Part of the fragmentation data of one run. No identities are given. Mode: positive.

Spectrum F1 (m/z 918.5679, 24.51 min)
strong (>30%): 525.1784 581.2415
medium (5-30%): 337.0231 393.0856 469.1162 637.3044

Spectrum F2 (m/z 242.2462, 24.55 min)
strong (>30%): 206.1454 224.1571 225.1296
medium (5-30%): 207.2477
weak (<5%): 123.0475 182.0745 223.2491

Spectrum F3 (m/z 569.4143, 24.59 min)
strong (>30%): 288.3287 428.4826 551.4574
medium (5-30%): 283.2740 284.2230 286.2476 287.3268 429.2270 437.3975 481.4312 495.4906 497.3430 509.4511 523.3962 533.6086 541.6354 550.5227 552.3304

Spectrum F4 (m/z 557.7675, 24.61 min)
strong (>30%): 515.4747 539.5032 540.5364
medium (5-30%): 295.2909 355.4228 369.2393 416.4848 417.2583 425.3919 483.4485 497.3989 498.2909 499.4153 521.4968 522.5169 523.6276 529.6954 541.6227

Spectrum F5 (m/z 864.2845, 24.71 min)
strong (>30%): 583.2741 608.3034 678.6763 679.7256 723.2791 724.1447 776.7179 786.4780 803.6702 805.7708 828.2578 846.0907 846.7447 847.5573
medium (5-30%): 740.6246 763.5375 802.4688 804.4848

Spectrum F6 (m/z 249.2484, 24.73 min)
strong (>30%): 122.1343 135.0595 136.0208 137.1519 149.1456 150.0721 151.1216 164.0905 165.0945 178.1261 179.1915 192.1767 193.1816
medium (5-30%): 121.1022 152.0562 163.0525 166.1889 167.1949

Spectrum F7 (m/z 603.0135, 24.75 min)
strong (>30%): 346.2505
medium (5-30%): 265.2176 320.1709 321.2827 345.2632 347.1669 364.1420 461.6953 543.4425 584.4544 585.4249
weak (<5%): 344.2227 515.4449 545.5021 594.4133

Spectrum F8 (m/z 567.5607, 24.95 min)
strong (>30%): 283.2701 284.3094 285.3257 495.5452 507.4088 549.3822
medium (5-30%): 282.2257 286.2155 337.0862 379.3157 421.4276 426.3214 465.3106 479.4980 493.3784 509.4521 531.5764 535.4720

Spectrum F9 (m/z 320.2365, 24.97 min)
strong (>30%): 163.1288 264.0984 285.3348 301.3539 302.2538 303.2798
medium (5-30%): 135.0956 180.0619 184.2094 223.1141 246.1581 260.1956 261.2128 263.2335 273.3044 276.0641 277.1968 278.3249

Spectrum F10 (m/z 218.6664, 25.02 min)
strong (>30%): 107.1083 121.0395 135.0432 149.1185 163.1246 177.1776
medium (5-30%): 71.0663 93.0610 109.0326 123.1591 137.1745 191.1701 200.2230 201.2031

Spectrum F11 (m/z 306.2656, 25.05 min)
strong (>30%): 306.2662
weak (<5%): 135.1118 282.1092 289.2534

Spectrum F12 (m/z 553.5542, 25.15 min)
strong (>30%): 271.2757 272.2545 282.2473 283.2820 284.2399
medium (5-30%): 270.2773
weak (<5%): 266.2170

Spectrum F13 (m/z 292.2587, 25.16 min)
strong (>30%): 274.2361 275.2602
medium (5-30%): 123.0739 124.0971 135.1140 163.1333 176.2162 194.0834 204.2190 206.9953 222.1900 233.1876 234.1816 236.2666 250.2209 257.2307 264.2774 273.2771

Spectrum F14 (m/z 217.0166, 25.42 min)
strong (>30%): 155.0182 157.0041 173.1258 199.1356
medium (5-30%): 67.0582 110.9770 119.1141 129.0827 133.1101 135.0717 147.1335 175.1791 189.0621 198.0539 200.0829
weak (<5%): 174.0479 187.1396

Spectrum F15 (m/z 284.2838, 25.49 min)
strong (>30%): 248.2578 266.2637
medium (5-30%): 249.2444 267.2257

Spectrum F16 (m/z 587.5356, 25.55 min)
strong (>30%): 306.2414 446.2147 447.1230 531.2773 532.3604 569.5174 570.4784
medium (5-30%): 282.3130 305.1879 452.3081 452.9651 489.0075 499.4479 527.2887 528.4152 530.5756 551.5206 578.7978

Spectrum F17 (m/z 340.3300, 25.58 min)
strong (>30%): 269.1434 322.2890 323.2625
medium (5-30%): 186.0134 200.1096 228.1134 248.2825 265.2705 266.3323 270.1454 280.1901 281.1471 284.2547 287.2194 298.1385 309.1731 312.3369
weak (<5%): 256.1192

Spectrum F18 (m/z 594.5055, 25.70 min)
strong (>30%): 313.2353 346.2073
medium (5-30%): 245.2258 263.2363 280.2630 282.2785 344.1919 362.2026
weak (<5%): 184.0726 265.2521

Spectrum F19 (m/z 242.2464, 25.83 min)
strong (>30%): 224.1942 225.1825
medium (5-30%): 88.0861 102.0746 128.1241 135.0959 150.1378 182.2183 183.1115 186.2379 200.2199 207.1788 223.2752
weak (<5%): 95.0583 97.0895 138.0580 151.1363 169.1452

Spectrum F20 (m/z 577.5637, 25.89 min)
strong (>30%): 296.2267 308.2790
medium (5-30%): 265.2145 282.2345 360.2031 436.5069 442.4416 517.4361 559.4815 560.5187
weak (<5%): 291.2381

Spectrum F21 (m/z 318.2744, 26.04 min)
strong (>30%): 300.3015 301.2499
medium (5-30%): 111.0414 150.0944 156.9912 192.1005 204.1506 205.1340 221.0404 247.1503 258.2666 259.1859 260.1562 261.2592 262.2728 277.1255 282.2055 283.1404

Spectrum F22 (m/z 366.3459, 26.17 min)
strong (>30%): 348.3809 349.2584
medium (5-30%): 123.1079 156.0499 166.1390 212.1768 235.0723 265.2056 282.2712 296.3207 306.1836 307.2953 308.3007 310.3452 320.1195 330.2914 331.3489
weak (<5%): 350.2129

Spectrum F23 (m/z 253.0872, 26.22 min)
strong (>30%): 194.9717 210.9632 235.1273 236.1281
medium (5-30%): 58.9566 123.1021 138.0860 151.1223 153.1416 169.0284 174.9428 177.0052 193.0219 196.1269 217.1487 218.2134 234.2310

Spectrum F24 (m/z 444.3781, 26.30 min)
strong (>30%): 311.3403 426.4734
medium (5-30%): 176.9700 326.3830 384.3801 427.3060 428.2496
weak (<5%): 408.5018

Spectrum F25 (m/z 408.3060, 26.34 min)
strong (>30%): 221.1568 249.1538 250.1794 266.1704 362.3353
medium (5-30%): 220.1490 222.1566 248.1602 267.1761 294.1905 348.2358 389.4281 390.3947 391.4285 406.3694

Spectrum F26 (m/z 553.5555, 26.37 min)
strong (>30%): 270.2064 271.2247 282.2285 283.2295 284.2098
medium (5-30%): 272.2256 535.4011

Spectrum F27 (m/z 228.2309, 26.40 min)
strong (>30%): 175.1039 193.1373 211.1634
medium (5-30%): 210.2007
weak (<5%): 151.1067

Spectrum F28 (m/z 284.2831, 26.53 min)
strong (>30%): 248.2527 266.2630
medium (5-30%): 249.2279 267.2344
weak (<5%): 265.3278

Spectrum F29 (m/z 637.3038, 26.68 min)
strong (>30%): 353.1870 581.2867
medium (5-30%): 165.0309 297.1243 525.1613 525.2260 581.2131

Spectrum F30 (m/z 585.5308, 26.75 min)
strong (>30%): 304.3201 525.3764 527.3728 567.3088 568.4001
medium (5-30%): 311.3101 328.7594 385.1884 497.3238 499.9919 501.4687 523.4442 526.5785 528.3307 542.0410 549.3983 550.3610 569.1781

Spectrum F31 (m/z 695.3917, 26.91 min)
strong (>30%): 581.2771 637.3395
medium (5-30%): 128.9532 353.1866 695.3906

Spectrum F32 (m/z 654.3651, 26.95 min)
strong (>30%): 637.4322
medium (5-30%): 593.5121 636.4185
weak (<5%): 594.5756

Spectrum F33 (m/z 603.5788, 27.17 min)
strong (>30%): 296.2974 308.3078
medium (5-30%): 273.2256 291.2791 585.5187

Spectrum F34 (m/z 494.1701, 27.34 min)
strong (>30%): 475.4607 476.4827
medium (5-30%): 255.2836 321.3136 340.3767 375.3182 409.0646 410.1308 412.1335 422.4994 431.4717 433.4271 434.5245 449.4594 458.7636 459.4774 467.5091 477.4557

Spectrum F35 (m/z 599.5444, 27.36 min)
strong (>30%): 515.2933 518.2304 539.4660 541.3717 581.4788 582.5048 590.8660
medium (5-30%): 296.1497 318.3050 425.3353 454.3809 475.3152 514.2733 522.4864 540.3593 542.4079 543.2409 563.2642

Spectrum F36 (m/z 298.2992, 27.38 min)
strong (>30%): 263.3007 281.3171
medium (5-30%): 262.3152 280.3190

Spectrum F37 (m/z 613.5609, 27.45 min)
strong (>30%): 596.5365
medium (5-30%): 318.3126 358.2011 502.4566 528.1184 529.2437 553.3920 595.4835 597.3933
weak (<5%): 356.1593

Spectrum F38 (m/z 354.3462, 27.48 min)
strong (>30%): 103.0069 175.0573 336.3155 337.2968
medium (5-30%): 264.2371 267.0614 282.3521 319.3882 326.3721
weak (<5%): 309.3762

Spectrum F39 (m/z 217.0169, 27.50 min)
strong (>30%): 155.1012 156.9798 173.0251 199.0818
medium (5-30%): 111.0488 115.1368 133.0518 147.1786 148.9063 157.8865 161.0797 175.1061 175.9818
weak (<5%): 135.0648 189.1663

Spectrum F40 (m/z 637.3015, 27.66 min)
strong (>30%): 525.1783 581.2408 637.3022
medium (5-30%): 337.0231 353.1871 393.0857
weak (<5%): 469.1160

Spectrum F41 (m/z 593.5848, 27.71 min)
strong (>30%): 296.2779 297.2883 298.3011 585.1996
medium (5-30%): 280.2758 510.4569 575.6393
weak (<5%): 298.9228 576.4855

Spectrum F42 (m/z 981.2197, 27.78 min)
strong (>30%): 611.2211 717.8628 881.6133 896.4871 950.6522 964.8033
medium (5-30%): 503.3713 545.5023 699.4658 824.5649 835.7997 883.7319 894.7450 921.3799 938.7484 945.8240 951.7608 972.5723

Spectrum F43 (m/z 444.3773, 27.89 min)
strong (>30%): 426.4440
medium (5-30%): 223.2762 285.3309 311.3763 324.2464 325.4001 340.9153 359.1649 360.2705 372.3664 384.3375 387.1724 388.3985 401.2545 408.3632 427.3708 429.2202
weak (<5%): 284.3460

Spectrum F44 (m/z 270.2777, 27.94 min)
strong (>30%): 228.1386
medium (5-30%): 186.1902 235.2793 252.1896 253.1537
weak (<5%): 172.1665

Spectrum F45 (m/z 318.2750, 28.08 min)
strong (>30%): 299.3046 300.2553
medium (5-30%): 122.0896 127.0682 135.0902 149.1503 150.1008 163.1571 189.1765 190.9861 192.1100 232.9642 244.2901 247.2704 262.2312 275.2502 283.1470 301.2274

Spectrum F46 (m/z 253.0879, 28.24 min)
strong (>30%): 194.9892 210.9733 235.1268
medium (5-30%): 59.0793 123.0524 138.0453 151.1082 165.1444 168.9855 193.0965 196.1733 217.1846 236.2184
weak (<5%): 178.0844 179.1561 207.1759

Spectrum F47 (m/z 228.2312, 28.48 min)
strong (>30%): 193.1185 210.1078 211.1025
medium (5-30%): 88.0919 102.1056 128.0449 151.1815 155.0537 158.1233 168.1446 169.8986 175.0296 182.1378 186.1064
weak (<5%): 97.0422 111.0665 116.1156 208.2542

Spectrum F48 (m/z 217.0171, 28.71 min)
strong (>30%): 155.0677 157.0573 173.0066 199.0867
medium (5-30%): 95.1154 111.0146 133.1561 135.0343 158.0579 161.1555 175.0344 175.9954 189.1017 200.1126
weak (<5%): 129.0675 198.2453

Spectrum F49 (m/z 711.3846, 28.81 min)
strong (>30%): 653.3748
medium (5-30%): 369.2809 627.2926 651.5400 693.5457
weak (<5%): 613.7607 626.1909 692.8904

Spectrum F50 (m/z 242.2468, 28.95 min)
strong (>30%): 224.1075 225.0744
medium (5-30%): 57.0730 100.0263 102.0695 116.0411 128.1265 130.0700 168.1109 182.0992 182.9552 198.1272 200.1484 206.2010 207.1845 214.1326 223.2292 225.7759

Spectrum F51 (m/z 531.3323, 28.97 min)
strong (>30%): 471.0627 473.3700 513.4079 514.4634
medium (5-30%): 216.9205 250.0870 263.3116 278.2485 418.0101 446.0969 447.0681 472.2237 474.2667 475.2992 487.7099 489.2509 496.4662 521.7789

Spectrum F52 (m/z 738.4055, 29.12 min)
strong (>30%): 738.4061
medium (5-30%): 213.1244 548.2716
weak (<5%): 184.0725 191.1433

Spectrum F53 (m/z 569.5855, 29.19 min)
strong (>30%): 284.2942 285.2975 286.3006
medium (5-30%): 128.9531 164.9203

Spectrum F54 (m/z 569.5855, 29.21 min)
strong (>30%): 284.3028 285.2849 286.2885

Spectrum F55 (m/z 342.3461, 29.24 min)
strong (>30%): 282.3151 324.3254
weak (<5%): 325.9897

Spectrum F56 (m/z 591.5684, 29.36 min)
strong (>30%): 306.2166 307.2193 308.2240
medium (5-30%): 531.4342 573.5042 574.3968
weak (<5%): 503.4333 555.4934

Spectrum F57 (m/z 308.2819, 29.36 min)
strong (>30%): 105.9949 134.8435 199.1470 223.1008 284.0989 290.1749

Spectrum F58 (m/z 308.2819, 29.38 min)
strong (>30%): 273.2664 291.2849
medium (5-30%): 290.2671
weak (<5%): 193.1693 212.2577

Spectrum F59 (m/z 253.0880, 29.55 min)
strong (>30%): 59.0691 193.1061 195.0305 211.0045 235.1288
medium (5-30%): 123.0636 138.1158 165.0998 175.0359 177.0852 178.2083 191.2402 196.1840 207.1891 209.1156 217.2591 218.1736 236.2333

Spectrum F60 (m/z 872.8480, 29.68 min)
strong (>30%): 687.7587 771.5922 855.6355
medium (5-30%): 772.6917 785.5332 786.3881 787.1375 788.4407 790.8765 812.8264 813.7567 814.8617 815.6169 829.2115 841.6827 844.4783 850.6804 854.6185

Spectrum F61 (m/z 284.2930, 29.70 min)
strong (>30%): 88.0237 102.0685 248.2194 249.2373 266.2636 267.2910
medium (5-30%): 83.1094 111.1450 113.9900 116.0202 130.0505 158.1389 170.1078 172.1896 177.1438 186.0982 228.2304 247.2574

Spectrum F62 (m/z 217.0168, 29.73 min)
strong (>30%): 155.0306 157.0725 173.1302 199.1519
medium (5-30%): 129.0446 133.1366 158.0294 174.0414 175.1608 176.0357 200.1516
weak (<5%): 111.1096 189.0905

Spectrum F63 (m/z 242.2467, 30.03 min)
strong (>30%): 224.1273 225.1687
medium (5-30%): 88.0565 98.0308 102.1246 109.0907 128.1176 132.0401 154.1117 182.0914 183.1514 187.1131 188.2076 197.0399 200.1392 206.1387 207.1980 210.1071

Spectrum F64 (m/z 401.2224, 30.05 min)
strong (>30%): 345.1508
medium (5-30%): 311.2991 346.1386 383.3659
weak (<5%): 355.3474 384.3965

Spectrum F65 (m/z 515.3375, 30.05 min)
strong (>30%): 441.2543 459.2653
medium (5-30%): 128.9529 196.8931 197.0599 371.1168 403.2035 467.7322
weak (<5%): 92.0334 143.1378 181.8173 230.9354 319.7635

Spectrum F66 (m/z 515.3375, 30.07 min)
strong (>30%): 459.3878 497.4021
medium (5-30%): 415.7986 430.3246 431.1343 441.3625 443.4973 455.3944 471.4146 498.3457
weak (<5%): 385.3015 416.7446 480.5724

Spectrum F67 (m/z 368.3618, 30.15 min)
strong (>30%): 340.3931 350.3129
medium (5-30%): 284.3069 308.2551 309.2237 319.3841 324.3547 327.1674 351.2814
weak (<5%): 256.3109 286.9196 332.2393

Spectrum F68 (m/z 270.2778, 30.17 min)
strong (>30%): 252.1806 253.2785
medium (5-30%): 88.0097 97.0078 210.0406 216.9918 228.2588 234.1908 235.1928
weak (<5%): 81.0634 144.0993 207.0907

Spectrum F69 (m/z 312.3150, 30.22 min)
strong (>30%): 276.2637 277.2531 294.2639 295.2573
medium (5-30%): 293.3674
weak (<5%): 227.1445 275.2824

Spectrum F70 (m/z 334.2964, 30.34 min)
strong (>30%): 299.2863 316.3275 317.3257
medium (5-30%): 210.2129 224.1874 238.2928 264.3054 278.2736
weak (<5%): 123.1212 142.1705 191.0848 243.2842

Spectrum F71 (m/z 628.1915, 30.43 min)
strong (>30%): 223.1007 371.0946 445.1382
medium (5-30%): 207.0294 225.0361 341.3747 355.0698 453.2666 542.7930 543.6428 568.5055 569.4293 570.5752 593.2282 610.6169 611.5901
weak (<5%): 389.1394 609.6382

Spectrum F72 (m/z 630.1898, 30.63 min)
strong (>30%): 371.2178 373.1780 545.0695 595.1692 611.5338 612.5624 613.5750
medium (5-30%): 223.1303 225.0937 342.3990 372.2621 391.3023 447.2471 567.5691 570.8486 571.8087 572.7869 585.3647

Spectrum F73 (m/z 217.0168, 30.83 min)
strong (>30%): 155.0285 157.0101 173.0883 199.0847
medium (5-30%): 115.0039 147.0898 161.0482 175.1094 175.9196 189.0003

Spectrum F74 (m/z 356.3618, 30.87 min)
strong (>30%): 266.9612 267.9860 268.9947 338.3317
medium (5-30%): 241.0430 269.9608 271.0155 280.1105 284.9947 286.0536 287.1385 296.2028 298.1958 310.3407 315.0770 322.3282 339.3648 340.2011

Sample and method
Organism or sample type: Homo sapiens
Instrument: LTQ Orbitrap Velos
Sample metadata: method: lipidomics, positive mode; treatment: MERS-CoV expressing RFP infection; time: 7 hours; material: Calu-3 2B4 cells
Data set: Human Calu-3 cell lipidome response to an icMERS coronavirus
